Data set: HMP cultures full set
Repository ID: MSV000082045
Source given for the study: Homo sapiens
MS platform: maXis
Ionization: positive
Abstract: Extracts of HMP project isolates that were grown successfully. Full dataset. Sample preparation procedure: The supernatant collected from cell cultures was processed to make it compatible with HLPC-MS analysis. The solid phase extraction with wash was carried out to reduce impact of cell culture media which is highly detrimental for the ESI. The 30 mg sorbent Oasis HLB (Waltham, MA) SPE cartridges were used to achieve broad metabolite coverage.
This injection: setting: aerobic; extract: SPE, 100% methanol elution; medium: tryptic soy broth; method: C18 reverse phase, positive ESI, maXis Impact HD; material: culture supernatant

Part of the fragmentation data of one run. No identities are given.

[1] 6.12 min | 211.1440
86.0942 0.150
98.0591 0.049
100.0747 0.052
110.0549 0.066
114.0890 0.084
122.9762 0.058
129.9398 0.046
138.1257 0.153
140.1321 0.061
148.9431 0.084
178.0832 0.064
183.1386 0.116
188.9259 0.075
211.1405 1.000

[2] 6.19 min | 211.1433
86.0939 0.132
99.0650 0.223
126.0461 0.106
126.1244 0.110
138.1229 0.055
154.0762 0.209
155.0807 0.062
155.1519 0.081
168.1470 0.103
179.7979 0.044
183.1437 0.161
185.1624 0.088
211.1414 1.000

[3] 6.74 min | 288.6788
86.0992 0.077
108.0201 0.077
110.0698 1.000
111.0734 0.074
114.0643 0.085
116.0714 0.447
118.0675 0.081
138.0652 0.116
159.1150 0.074
161.1092 0.088
163.0954 0.074
165.1440 0.088
183.1446 0.060
184.8845 0.063
223.1550 0.092
235.8958 0.074
251.1399 0.095
281.8951 0.088

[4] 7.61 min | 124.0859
83.0601 0.042
124.0867 1.000

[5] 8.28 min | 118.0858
76.9354 0.086
118.0855 1.000

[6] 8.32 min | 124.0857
83.0603 0.010
106.0645 0.013
124.0851 1.000

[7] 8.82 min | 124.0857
81.0551 0.010
83.0580 0.037
84.0633 0.010
124.0859 1.000

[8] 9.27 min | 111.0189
83.9955 0.107
87.9816 0.050
88.0033 0.522
97.0092 1.000
97.9986 0.094
101.0120 0.110
106.0147 0.465

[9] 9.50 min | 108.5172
78.9992 0.818
98.0061 1.000

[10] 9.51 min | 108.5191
108.0614 0.357
108.0794 1.000

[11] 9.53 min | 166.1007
82.0550 0.102
95.0841 0.131
107.0669 0.191
119.0640 0.119
120.0469 0.102
120.0854 0.453
123.0665 0.081
124.0939 0.411
125.0856 0.487
126.0672 0.110
149.0682 0.110
166.1026 1.000

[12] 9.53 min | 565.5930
281.3072 0.195
282.2916 1.000
283.2950 0.155
284.2991 0.025
299.3183 0.348
300.3224 0.078
301.3230 0.017
309.3412 0.241
310.3239 0.800
311.3299 0.141
327.3513 0.298
328.3548 0.040
347.1816 0.012
401.0391 0.011
533.9408 0.011
548.5876 0.030
562.3976 0.012
565.5914 0.602

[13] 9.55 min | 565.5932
281.3073 0.195
282.2917 1.000
283.2942 0.180
284.2983 0.018
299.3187 0.224
300.3228 0.064
309.3400 0.197
310.3243 0.878
311.3267 0.235
312.3293 0.025
327.3504 0.308
328.3493 0.040
547.5930 0.011
565.5919 0.438

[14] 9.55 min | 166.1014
83.0571 0.082
96.0664 0.078
107.0539 0.078
120.0853 1.000
121.0895 0.100
123.0973 0.071
124.0922 0.599
125.0733 0.171
126.0451 0.112
126.0745 0.130
131.0553 0.067
136.1029 0.086
137.0745 0.071
148.0840 0.097
149.0644 0.119
149.0925 0.275
149.1137 0.063
150.0688 0.048

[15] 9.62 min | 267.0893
166.1042 0.209
172.1253 0.266
174.0969 0.230
180.0936 0.281
184.1384 0.281
190.9086 0.417
193.1019 0.216
196.0878 0.237
207.1517 0.216
208.1099 0.230
218.1617 0.216
220.9632 0.245
235.1029 0.252
243.1932 0.216
248.1649 0.259
248.8664 0.209
261.1455 0.252
267.0893 1.000

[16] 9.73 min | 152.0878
93.0619 0.111
95.0883 0.058
110.0565 0.119
110.0737 0.111
111.0617 0.146
111.1018 0.080
118.9714 0.066
124.0982 0.142
125.0636 0.049
126.0908 0.142
136.0807 0.080
150.1733 0.119
152.0880 1.000

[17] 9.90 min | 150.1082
104.0535 0.139
109.0780 0.153
110.0826 0.435
111.0703 0.086
122.0905 0.163
124.0937 0.144
130.0710 0.163
132.0595 0.124
132.0887 0.115
150.1101 1.000

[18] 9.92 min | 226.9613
90.9789 1.000
97.1066 0.107
115.9673 0.124
126.9739 0.084
150.1070 0.076
158.9714 0.533
160.0863 0.142
163.9698 0.182
179.0628 0.102
183.0971 0.076
184.0674 0.138
184.2138 0.156
185.1206 0.084
186.9358 0.084
188.1262 0.124
196.0863 0.084
198.1147 0.102
200.1083 0.173

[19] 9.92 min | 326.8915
90.9799 1.000
105.0711 0.076
122.9888 0.070
127.0448 0.092
130.0720 0.070
137.0616 0.080
158.9718 0.287
189.0745 0.092
191.0028 0.083
228.8950 0.076
230.8758 0.086
251.1077 0.070
251.9221 0.076
268.0762 0.073
310.1728 0.092
325.1379 0.080
325.2556 0.083
325.3471 0.086

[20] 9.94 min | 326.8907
90.9802 1.000
120.0912 0.071
133.9900 0.083
158.9674 0.223
166.0829 0.063
178.0884 0.083
188.9130 0.066
190.9126 0.054
209.0909 0.143
228.2374 0.063
239.1160 0.080
245.9030 0.083
267.0848 0.069
270.2720 0.089
282.3250 0.069
294.0854 0.083
312.3201 0.071
325.3463 0.074

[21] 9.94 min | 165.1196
80.9500 0.068
81.0437 0.085
82.0673 0.082
83.0616 0.180
107.0656 0.071
120.0852 0.534
120.9681 0.082
121.0923 0.102
123.0979 0.095
124.0918 0.514
125.0853 0.282
125.1077 0.122
135.0982 0.068
139.1041 0.095
147.0986 0.078
148.0908 0.238
149.0885 0.146
165.1174 1.000

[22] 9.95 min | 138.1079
94.0673 0.072
96.0115 0.037
97.0398 0.026
122.0721 0.104
122.1007 0.115
138.1086 1.000

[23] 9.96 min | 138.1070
80.0508 0.042
81.0574 0.033
96.0520 0.042
97.0828 0.043
111.0905 0.048
122.0756 0.039
122.0896 0.060
138.1078 1.000

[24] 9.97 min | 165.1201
83.0630 0.187
95.0673 0.058
98.0751 0.047
106.0704 0.037
109.0811 0.047
120.0821 0.101
121.0751 0.047
123.0637 0.066
123.0820 0.086
123.0948 0.088
124.0929 0.265
125.0877 0.241
131.0627 0.031
136.0526 0.031
148.0959 0.158
149.0871 0.125
158.9570 0.041
165.1174 1.000

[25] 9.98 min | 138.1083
81.0706 0.028
84.0845 0.041
97.0780 0.116
107.0548 0.036
110.1034 0.048
122.0746 0.052
122.0896 0.055
123.0671 0.052
123.0905 0.060
135.0990 0.024
138.1082 1.000

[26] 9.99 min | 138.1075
83.0608 0.075
93.0616 0.044
93.0856 0.084
95.0788 0.044
96.0813 0.146
97.0790 0.153
108.0727 0.082
121.0801 0.064
122.0764 0.060
124.0887 0.042
138.1085 1.000

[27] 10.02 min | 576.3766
86.1000 0.134
110.0762 0.370
116.0768 0.228
138.0733 0.099
178.1407 0.566
183.1566 0.391
184.1589 0.069
211.1535 0.236
223.1664 0.754
224.1762 0.083
229.1660 0.086
251.1608 0.769
326.2218 0.553
327.2266 0.072
439.3087 0.061
461.3166 0.184
462.3072 0.066
576.3755 1.000
